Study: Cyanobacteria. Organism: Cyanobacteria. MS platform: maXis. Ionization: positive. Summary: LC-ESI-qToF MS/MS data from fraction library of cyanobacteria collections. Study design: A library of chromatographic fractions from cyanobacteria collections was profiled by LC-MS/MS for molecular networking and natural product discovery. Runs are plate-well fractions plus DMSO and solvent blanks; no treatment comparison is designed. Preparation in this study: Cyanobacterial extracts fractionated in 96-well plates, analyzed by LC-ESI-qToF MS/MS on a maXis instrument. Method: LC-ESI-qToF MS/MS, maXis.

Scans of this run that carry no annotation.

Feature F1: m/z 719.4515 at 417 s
```text
583.2866, 100
612.3574, 25
584.2900, 24
651.3536, 23
466.2094, 21
703.4624, 19
369.1571, 16
268.1089, 16
652.3560, 15
422.1863, 10
565.2791, 10
367.1727, 9
448.2039, 9
704.4656, 9
585.2924, 8
555.2964, 7
450.2313, 7
653.3665, 6
485.2063, 6
537.2851, 6
440.1941, 6
370.1530, 6
379.1392, 6
484.2176, 5
538.2792, 5
225.1542, 5
341.1672, 5
441.2050, 5
351.1424, 4
442.2261, 4
556.3116, 4
288.1559, 4
467.2148, 4
598.3302, 4
539.2593, 4
357.2025, 4
```

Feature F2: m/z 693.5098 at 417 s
```text
375.2538, 100
410.2885, 78
320.6732, 67
690.4500, 64
301.1456, 62
226.9485, 61
220.1606, 60
337.1173, 58
138.0520, 57
295.1309, 57
490.1381, 57
584.1760, 57
137.0926, 56
457.8595, 56
537.7795, 53
566.2184, 51
265.1494, 50
252.1543, 49
427.3178, 49
519.2440, 49
690.3726, 49
419.1709, 43
```

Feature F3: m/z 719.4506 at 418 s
```text
583.2903, 100
651.3522, 34
584.2915, 31
652.3546, 13
585.2924, 8
466.2108, 8
565.2778, 4
268.1080, 3
653.3557, 3
537.2809, 3
467.2124, 3
703.4642, 3
369.1562, 2
```

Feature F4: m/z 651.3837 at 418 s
```text
649.4476, 100
583.2938, 39
584.2971, 29
422.7102, 15
651.3802, 14
649.3724, 12
466.2146, 12
423.2096, 11
396.1927, 10
257.0868, 9
369.1654, 9
460.3419, 9
585.2863, 9
341.2708, 9
283.2278, 8
359.0840, 8
375.2409, 8
421.1852, 8
155.0588, 8
477.2995, 8
604.7126, 8
215.1221, 8
237.9052, 7
413.2939, 7
507.2189, 7
130.0678, 7
358.1945, 7
379.6815, 7
419.7078, 7
433.2055, 7
440.1931, 7
435.7902, 7
533.1789, 7
642.7300, 7
607.2313, 5
```

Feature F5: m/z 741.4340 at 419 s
```text
671.3211, 100
672.3217, 35
601.2413, 33
673.3271, 21
603.2484, 12
655.3218, 9
627.3258, 8
674.3364, 7
605.2650, 6
739.3988, 6
467.3121, 5
585.2496, 5
643.3316, 5
557.2566, 5
560.2424, 5
604.2595, 5
628.3301, 5
581.3455, 5
739.5294, 5
301.1383, 5
629.3179, 4
318.1403, 4
602.2417, 4
226.9563, 4
274.1521, 4
644.3331, 4
```

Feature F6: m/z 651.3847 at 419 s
```text
649.4470, 100
583.2904, 19
584.2910, 18
466.2122, 13
268.1066, 13
499.3525, 10
341.1613, 10
376.2578, 9
467.2140, 9
455.3112, 9
161.0974, 8
411.3024, 8
558.9030, 8
547.1501, 8
649.8255, 7
174.0629, 7
301.1425, 7
511.2760, 7
562.8909, 7
565.2805, 7
305.1381, 7
452.7518, 7
567.3076, 7
375.2505, 7
585.2585, 7
369.1613, 6
611.2412, 6
223.1304, 6
173.0796, 6
271.2620, 6
367.0223, 6
397.1648, 6
486.1468, 6
540.3322, 6
543.2834, 6
583.8267, 6
```

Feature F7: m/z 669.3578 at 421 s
```text
596.2969, 100
609.3094, 94
372.2648, 91
597.3053, 82
398.8484, 81
623.2871, 71
605.4288, 69
338.2046, 68
415.2678, 64
158.9647, 62
493.2334, 61
353.2775, 60
364.2820, 57
379.9229, 57
426.7515, 57
568.2748, 57
275.2100, 56
523.2779, 53
135.0452, 52
225.1059, 52
396.3045, 52
399.8945, 52
503.3902, 52
529.2853, 49
564.4456, 49
600.4047, 49
354.8730, 48
362.9270, 48
462.8788, 47
571.3611, 47
595.2830, 47
211.0319, 45
377.1927, 45
433.1277, 45
469.3417, 45
472.3130, 45
```

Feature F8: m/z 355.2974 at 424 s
```text
353.2523, 100
331.2964, 91
336.1761, 72
327.1866, 69
97.0276, 67
101.0383, 67
345.1801, 67
245.0627, 66
332.2954, 64
167.1376, 60
277.1350, 60
339.2412, 60
162.0030, 58
219.9014, 58
289.9301, 58
346.2015, 58
233.1102, 55
280.0885, 55
352.2120, 55
214.9153, 52
237.0653, 52
271.1668, 52
288.9192, 52
313.2895, 51
336.2491, 48
293.2111, 46
```

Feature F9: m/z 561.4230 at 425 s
```text
559.3253, 100
307.1852, 89
559.2808, 86
559.6125, 81
429.2088, 69
481.3172, 69
247.0917, 67
463.3280, 65
464.3503, 65
551.2208, 65
553.2695, 65
226.9535, 64
288.9263, 64
322.2651, 61
433.2718, 61
177.1617, 60
413.2980, 60
388.1873, 57
309.1804, 56
317.1971, 56
432.3153, 56
521.7193, 56
349.7764, 54
362.7860, 54
388.2265, 54
432.8286, 54
473.2252, 54
493.1838, 54
453.2761, 53
523.3253, 53
535.2951, 53
558.4595, 53
298.1788, 51
301.1315, 51
393.2743, 51
465.3432, 51
```

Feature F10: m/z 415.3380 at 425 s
```text
293.1344, 100
397.3046, 91
267.1670, 65
303.1948, 61
271.1486, 59
361.2809, 59
398.3163, 58
405.1648, 54
293.2637, 53
379.2996, 52
177.0928, 50
189.1296, 49
185.0956, 45
121.0698, 44
187.1184, 43
301.1335, 43
317.1971, 43
380.2983, 43
97.0607, 42
162.1040, 42
387.3211, 42
109.0954, 41
157.0987, 41
249.1648, 41
280.9914, 41
301.1729, 41
161.0919, 40
189.0866, 40
245.1526, 40
396.7238, 40
133.0861, 39
197.1329, 39
283.2379, 39
248.1471, 38
149.1310, 37
241.1891, 37
```

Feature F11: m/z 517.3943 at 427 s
```text
243.9465, 100
343.7941, 67
371.2239, 67
385.2281, 62
232.0170, 51
450.8258, 51
385.8495, 49
487.3048, 48
325.2410, 47
309.1628, 46
515.3603, 46
480.3176, 44
411.1273, 42
515.2824, 38
515.2991, 30
```

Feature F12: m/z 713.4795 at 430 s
```text
600.3604, 100
601.3615, 59
711.4611, 36
403.2680, 22
710.4097, 22
490.2575, 21
331.1582, 20
666.3547, 19
301.1460, 18
602.3649, 17
226.9460, 17
346.0602, 16
221.1335, 16
381.8916, 16
678.6256, 16
421.2261, 16
439.3334, 16
707.4479, 16
573.3170, 15
579.3040, 15
619.2476, 15
435.2877, 14
442.3464, 14
427.2936, 14
574.8001, 14
638.3677, 14
242.7837, 14
433.2014, 14
272.9819, 13
351.1895, 13
675.3940, 13
329.2125, 13
409.3421, 13
524.3094, 13
414.2049, 13
415.1209, 13
```

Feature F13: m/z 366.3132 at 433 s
```text
286.3142, 100
349.2141, 89
250.2551, 70
253.1318, 70
256.9907, 70
220.9320, 67
310.1677, 67
133.0813, 65
350.7780, 60
364.3149, 60
195.0610, 59
270.3026, 59
349.2885, 56
364.2503, 56
348.2465, 41
```

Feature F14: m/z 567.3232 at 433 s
```text
565.3666, 100
455.3330, 46
494.2642, 44
422.2451, 38
366.2931, 35
269.7879, 34
421.2324, 33
186.0850, 30
550.7622, 30
244.1280, 28
220.0365, 27
263.1243, 26
314.1026, 26
466.2482, 26
526.3250, 26
435.2551, 26
153.0896, 25
480.2333, 25
564.3317, 25
287.1416, 24
501.2027, 24
520.4237, 24
553.3925, 24
294.9359, 23
374.1284, 23
228.9709, 23
481.3396, 22
547.3856, 22
169.0414, 22
363.2026, 22
483.3579, 22
515.3914, 22
536.7368, 22
469.3918, 21
479.2358, 21
489.3495, 21
```

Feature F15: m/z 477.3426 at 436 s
```text
279.0892, 100
465.4717, 93
475.8027, 91
199.0902, 89
269.2455, 89
439.2953, 87
366.2977, 85
410.2039, 81
351.0241, 80
131.0844, 78
392.2444, 78
306.1253, 76
396.2240, 74
311.9194, 72
345.2235, 69
380.2981, 69
442.3250, 67
469.7931, 67
438.2947, 65
437.3083, 52
457.3206, 50
475.3056, 48
```

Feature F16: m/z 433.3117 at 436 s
```text
226.9487, 100
293.1339, 81
251.1849, 67
397.3063, 59
183.1077, 54
306.2507, 53
397.1992, 53
159.0370, 52
305.2658, 52
413.7064, 51
335.8723, 49
245.2209, 48
254.1208, 48
198.1308, 45
264.1489, 45
365.2463, 44
371.2735, 44
430.3761, 44
305.2400, 43
368.3068, 43
376.2489, 43
431.7729, 43
163.1470, 42
273.0737, 42
356.7566, 42
397.3412, 42
431.2536, 42
230.1380, 41
345.2272, 41
351.3009, 41
384.2986, 41
127.0325, 40
229.1908, 40
295.0932, 40
179.0676, 38
182.1448, 38
```

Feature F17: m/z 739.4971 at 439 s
```text
626.3760, 100
627.3795, 87
289.1605, 58
612.3567, 55
226.9496, 38
458.3469, 38
216.9269, 35
225.1082, 33
275.0903, 32
522.7740, 32
292.1193, 31
305.2067, 31
627.2867, 29
612.4061, 28
344.2479, 27
349.1807, 26
387.2346, 26
278.1458, 26
383.1096, 26
247.1384, 25
258.1536, 25
343.2626, 25
454.2466, 25
455.3098, 25
483.3494, 25
699.6286, 25
318.1547, 25
457.3211, 25
633.2079, 25
518.2693, 24
523.8167, 24
588.5764, 24
675.1605, 24
317.1897, 23
344.8834, 23
613.3649, 23
```

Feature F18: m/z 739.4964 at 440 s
```text
626.3770, 100
612.3596, 89
627.3809, 64
455.3123, 47
309.1991, 38
288.1473, 33
222.1083, 31
456.3166, 30
415.2598, 29
584.3834, 29
627.4917, 28
402.9922, 27
407.1543, 27
276.9523, 26
328.1551, 26
347.1978, 25
737.4532, 25
296.9187, 25
133.9830, 24
167.0832, 24
277.1709, 23
285.1270, 23
354.1826, 23
362.9225, 23
629.3677, 23
639.4093, 23
706.4000, 23
168.1010, 23
483.3498, 23
352.2188, 22
530.3269, 22
278.1759, 22
386.1859, 22
479.2845, 22
509.3279, 22
676.6721, 22
```

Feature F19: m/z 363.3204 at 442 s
```text
157.1000, 100
307.1398, 96
159.1166, 95
171.1158, 61
153.0593, 58
361.1770, 54
149.1312, 49
308.1471, 42
130.0793, 38
121.0984, 37
145.0542, 37
119.0808, 35
287.3093, 35
226.9487, 34
332.1844, 34
139.0363, 34
185.1255, 34
254.1975, 33
145.1027, 32
142.0708, 30
158.1038, 30
240.1796, 30
161.1351, 30
250.1739, 29
345.1761, 29
261.1689, 28
324.2157, 28
267.1880, 22
361.2309, 22
361.2788, 22
```

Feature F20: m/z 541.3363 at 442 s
```text
300.7658, 100
158.1074, 96
113.1320, 86
282.3111, 84
171.1158, 81
133.9832, 75
334.9179, 75
483.3503, 75
511.7886, 75
453.3190, 74
520.3932, 74
526.8195, 74
498.3206, 72
330.0873, 67
404.9649, 65
483.2672, 65
109.0976, 63
173.1317, 63
249.1581, 63
283.1612, 63
462.2833, 63
497.3247, 63
508.2421, 61
511.2934, 61
339.2260, 56
455.3094, 54
```

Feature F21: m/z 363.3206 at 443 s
```text
157.0986, 100
159.1143, 39
155.0791, 27
197.1312, 25
149.1306, 25
226.9473, 19
150.1316, 16
156.0854, 15
158.9629, 13
253.1940, 13
142.0729, 13
320.2420, 13
169.0441, 13
173.1217, 13
352.1624, 13
262.2148, 12
195.1222, 12
268.1591, 12
330.1734, 12
322.2576, 12
361.2357, 11
209.1338, 11
286.3013, 11
150.0560, 11
228.0292, 11
303.0962, 11
122.1034, 10
185.1317, 10
93.0651, 10
128.0613, 10
144.0894, 10
154.9868, 10
249.1504, 10
250.1639, 10
169.0881, 10
211.1450, 10
```

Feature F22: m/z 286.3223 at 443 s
```text
284.3285, 100
228.2005, 19
243.1557, 19
234.1378, 17
249.1638, 16
149.1309, 15
228.1434, 15
188.1024, 14
127.1425, 13
212.7841, 12
```

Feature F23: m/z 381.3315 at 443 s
```text
269.1843, 100
363.2971, 91
251.1775, 78
157.0977, 76
341.2046, 51
270.1884, 51
111.1130, 48
227.1404, 42
223.1468, 41
112.1157, 39
271.2054, 39
133.0882, 36
379.2822, 34
169.0958, 34
155.0834, 31
253.1916, 31
272.2069, 31
283.2443, 29
213.1570, 28
229.1534, 27
256.1841, 27
362.2853, 27
357.2342, 26
185.1306, 25
69.9420, 24
80.8810, 24
147.1203, 24
197.1314, 24
353.2053, 24
142.0752, 24
159.1151, 23
283.1237, 23
361.2708, 23
371.2773, 23
293.1305, 23
146.1105, 22
```

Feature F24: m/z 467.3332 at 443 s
```text
451.3581, 100
111.0393, 94
241.1888, 94
370.1775, 94
227.1824, 93
307.2039, 91
398.2908, 85
449.2547, 81
409.3255, 79
207.1115, 77
217.1614, 77
268.2080, 77
391.4170, 75
134.0866, 74
386.2442, 74
425.3574, 74
253.1572, 72
431.2711, 72
425.2959, 70
233.1794, 68
454.9213, 68
281.2247, 66
391.2910, 66
363.2950, 57
```

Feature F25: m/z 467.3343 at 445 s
```text
464.2978, 100
465.3072, 58
189.0946, 34
254.2097, 33
282.0966, 31
457.2422, 29
208.0894, 28
363.3083, 28
380.1351, 27
249.0790, 27
465.2441, 27
343.8455, 26
368.8461, 26
425.2138, 26
337.7096, 26
340.6898, 26
452.3439, 26
425.8420, 25
416.3136, 25
449.2969, 25
162.0937, 24
178.1590, 24
411.8866, 24
237.1596, 23
364.2961, 23
219.0015, 23
279.2389, 23
287.1569, 23
343.4249, 23
419.2495, 23
158.9642, 22
242.0614, 22
391.3292, 22
412.2907, 22
131.0525, 22
197.1320, 22
```

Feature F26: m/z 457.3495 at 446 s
```text
455.3096, 100
439.3242, 27
349.1752, 25
440.3106, 24
441.3369, 22
454.2852, 21
388.1789, 19
288.9248, 19
423.3154, 18
424.3174, 18
442.3471, 18
336.2115, 17
425.3409, 17
315.1805, 17
368.6854, 16
261.1072, 16
233.1186, 15
365.3375, 15
215.0780, 15
217.1174, 15
301.1760, 15
363.3013, 15
286.2233, 14
387.2501, 14
295.7021, 14
455.7664, 14
247.1696, 14
321.2091, 14
349.2810, 14
196.1160, 13
248.1311, 13
297.9103, 13
433.0227, 13
439.2785, 13
135.0864, 13
434.7225, 13
```

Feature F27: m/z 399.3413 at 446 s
```text
363.3015, 100
364.3075, 25
381.3133, 21
353.3162, 19
209.1300, 13
157.0976, 12
175.1432, 12
361.2884, 12
208.1256, 11
269.1871, 11
299.2677, 11
107.0839, 10
111.1232, 10
241.1598, 10
197.1282, 8
122.1011, 8
193.0971, 8
180.0715, 7
185.1273, 7
285.2436, 7
97.0626, 7
186.1149, 7
259.1726, 7
175.1089, 7
241.1915, 7
73.0843, 7
183.1050, 7
253.1508, 7
300.2682, 7
371.3693, 7
383.3237, 7
147.1203, 7
273.1788, 7
173.0920, 7
159.1152, 6
193.1908, 6
```

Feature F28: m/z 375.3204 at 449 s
```text
250.1707, 100
363.3034, 92
197.1326, 54
251.1755, 50
210.1360, 46
249.1625, 45
208.1356, 40
283.8244, 37
159.1225, 37
338.1855, 37
109.0986, 32
218.8633, 32
254.8482, 32
353.2356, 32
257.9460, 31
372.2853, 30
253.1922, 30
225.1711, 29
235.1454, 29
157.0987, 28
202.1629, 28
267.1890, 28
285.1639, 28
321.6579, 28
325.2662, 28
362.2781, 28
105.0648, 28
279.1194, 28
165.1643, 27
145.9375, 26
169.0986, 26
194.1145, 26
222.1350, 26
365.3076, 26
165.0365, 26
186.1314, 26
```

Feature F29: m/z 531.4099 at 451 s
```text
492.7830, 100
235.1333, 96
389.1772, 94
226.9523, 90
233.0770, 83
373.1911, 81
504.4002, 79
156.0970, 77
267.0888, 77
281.0389, 77
187.0373, 75
325.1307, 73
473.3304, 73
375.3166, 71
307.1372, 67
369.1762, 67
493.3310, 67
```

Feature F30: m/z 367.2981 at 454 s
```text
106.0855, 100
327.1000, 54
325.7228, 53
150.0101, 52
121.0371, 48
192.9131, 48
223.1510, 48
179.1038, 47
320.2535, 47
365.1294, 47
196.1388, 45
226.9491, 44
324.9043, 44
349.2935, 40
365.1861, 38
352.3288, 36
309.2742, 35
```

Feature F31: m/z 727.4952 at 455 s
```text
614.3753, 100
615.3788, 49
616.3927, 18
504.2675, 13
600.3589, 9
220.0950, 9
663.4338, 9
517.3218, 9
518.3395, 9
683.4664, 8
399.2572, 8
725.4401, 7
287.0489, 6
290.1674, 6
307.2162, 6
226.9514, 6
582.3829, 6
313.2390, 6
109.1015, 6
615.8389, 6
686.8887, 6
284.1125, 6
357.2492, 6
393.3212, 6
606.7350, 6
663.7330, 6
458.3621, 5
508.2723, 5
700.4710, 5
193.1255, 5
183.8248, 5
541.7470, 5
617.3463, 5
238.1015, 5
659.1108, 5
265.9246, 5
```

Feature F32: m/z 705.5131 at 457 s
```text
297.2137, 100
100.1093, 94
456.3051, 94
228.1563, 75
288.9205, 72
311.1942, 70
226.9487, 67
687.4374, 62
353.2730, 56
482.7462, 51
229.1579, 50
457.3217, 50
677.4861, 49
703.3947, 49
180.1004, 47
198.1093, 45
601.3842, 45
72.8990, 44
226.0950, 44
244.9407, 44
264.2010, 44
671.1746, 43
275.1302, 42
325.2103, 42
349.1848, 42
703.5108, 42
167.0652, 41
178.0609, 41
294.9376, 41
500.1732, 41
702.5067, 41
146.1131, 40
222.1788, 40
277.1511, 40
465.8029, 40
666.4647, 40
```

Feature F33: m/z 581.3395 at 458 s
```text
493.2566, 100
494.2646, 92
553.2705, 92
554.2855, 90
579.3786, 79
421.2383, 73
495.2648, 51
313.2751, 50
578.3835, 50
468.3891, 47
575.4057, 46
368.2128, 43
479.2402, 43
294.9437, 41
330.2358, 41
303.2114, 39
422.2468, 39
288.9312, 38
535.3120, 38
73.0318, 37
385.8347, 37
509.2783, 37
237.1603, 36
298.1587, 36
211.1128, 35
294.1409, 35
482.2705, 35
274.8436, 34
442.8622, 34
271.2029, 33
226.9527, 33
328.1702, 33
391.2213, 33
397.2956, 33
577.8879, 33
578.6249, 33
```

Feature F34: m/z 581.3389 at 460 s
```text
494.2651, 100
226.9499, 92
553.2815, 89
562.4486, 78
407.2210, 65
183.1244, 62
480.2444, 62
422.2434, 55
539.1390, 54
483.2676, 51
109.0187, 50
306.9033, 50
490.8184, 49
95.0847, 48
122.1125, 47
434.2675, 47
476.2512, 47
479.2363, 46
109.0644, 45
174.0917, 44
222.0702, 44
373.9102, 44
447.8986, 44
524.3057, 43
174.9410, 42
370.1862, 42
362.9308, 41
423.1777, 41
481.5534, 41
507.2797, 41
544.2625, 41
576.3148, 41
421.2336, 40
183.0382, 39
277.8943, 39
393.1843, 39
```

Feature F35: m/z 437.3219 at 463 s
```text
239.1463, 100
345.4199, 76
362.2842, 74
435.2890, 70
195.1447, 65
300.0927, 58
389.3214, 57
247.1511, 54
150.1342, 52
199.1465, 51
151.0428, 49
189.1660, 49
169.0986, 48
416.2043, 48
430.2403, 48
432.8907, 48
335.2892, 47
387.3132, 47
187.1402, 46
422.2888, 46
418.1760, 45
237.1752, 44
242.0244, 44
413.7432, 44
262.1732, 43
377.3272, 43
434.2128, 43
259.0628, 42
277.2007, 42
402.3372, 42
398.1999, 40
407.3210, 40
149.0995, 39
264.9294, 39
413.1968, 39
420.2870, 39
```

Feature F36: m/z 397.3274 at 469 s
```text
379.2966, 100
269.1867, 40
269.2231, 39
380.3029, 33
351.2621, 25
159.1129, 23
369.3191, 22
351.3017, 20
285.1880, 20
225.1546, 19
185.1279, 18
352.2690, 17
267.1757, 16
295.2065, 15
197.1260, 15
209.1275, 15
213.1582, 15
215.1514, 15
191.1743, 15
145.1006, 14
181.0970, 14
199.1460, 14
287.1954, 14
139.0740, 14
251.1753, 14
363.3062, 14
341.2747, 13
395.3159, 13
352.3069, 13
331.2292, 13
155.0837, 12
277.1354, 12
287.1349, 12
223.1300, 12
327.2365, 11
192.1866, 11
```

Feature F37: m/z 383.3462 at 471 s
```text
365.3170, 100
157.0996, 56
199.1468, 51
213.1587, 44
143.0832, 40
159.1157, 37
225.1617, 33
217.1571, 30
185.1303, 30
239.1765, 30
197.1312, 30
211.1437, 29
285.2478, 25
381.3172, 25
169.0966, 24
243.1668, 24
366.3248, 22
198.1333, 22
171.1221, 21
158.1082, 20
323.2721, 20
229.1560, 20
229.1940, 19
290.9742, 19
111.1107, 19
129.0683, 19
149.1359, 19
212.1486, 19
235.1471, 19
148.1143, 18
160.1144, 17
200.1475, 17
255.1786, 17
170.1068, 17
234.1380, 17
239.2117, 17
```

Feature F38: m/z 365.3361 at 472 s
```text
157.0987, 100
159.1143, 50
151.1436, 22
160.1167, 21
211.1452, 16
111.1171, 15
109.0993, 15
363.1856, 13
171.1120, 13
155.0793, 12
142.0778, 11
363.2877, 11
131.0823, 11
132.0777, 11
115.1136, 11
295.0732, 10
152.1530, 9
119.0829, 9
129.0714, 9
157.1228, 9
209.1304, 9
231.1116, 9
288.1903, 9
291.9156, 9
110.0998, 9
158.9293, 8
93.0710, 8
160.1763, 8
175.1040, 8
226.9548, 8
235.1168, 8
155.9897, 8
307.2249, 8
355.0149, 8
197.1341, 8
286.3128, 8
```

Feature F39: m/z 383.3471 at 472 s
```text
365.3191, 100
211.1454, 34
323.2702, 29
225.1586, 26
183.1135, 26
185.1300, 25
213.1611, 25
253.1887, 25
157.0982, 24
366.3229, 23
239.1781, 23
170.1044, 21
159.1168, 19
171.1156, 18
158.1048, 17
182.1062, 17
252.1879, 16
169.0993, 15
197.1333, 15
258.2115, 15
184.1167, 14
212.1475, 13
199.1550, 13
129.0672, 12
201.9908, 12
381.2968, 12
124.0334, 12
245.1981, 12
186.1331, 11
238.1940, 11
175.1172, 11
257.1810, 11
201.0273, 11
142.9951, 11
365.3990, 11
232.1754, 10
```

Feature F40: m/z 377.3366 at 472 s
```text
157.0996, 100
253.1955, 41
159.1159, 39
158.1129, 34
149.1336, 32
361.2828, 32
289.2556, 31
223.1478, 28
375.3350, 27
215.1485, 27
107.9674, 26
331.9629, 26
107.0838, 24
186.1369, 24
227.1467, 24
236.1512, 23
197.1277, 23
142.0728, 22
251.1861, 22
255.0072, 22
295.2065, 22
375.2502, 22
143.0821, 22
160.1158, 21
152.1456, 21
375.3018, 21
254.2037, 20
225.1563, 19
195.1151, 19
```
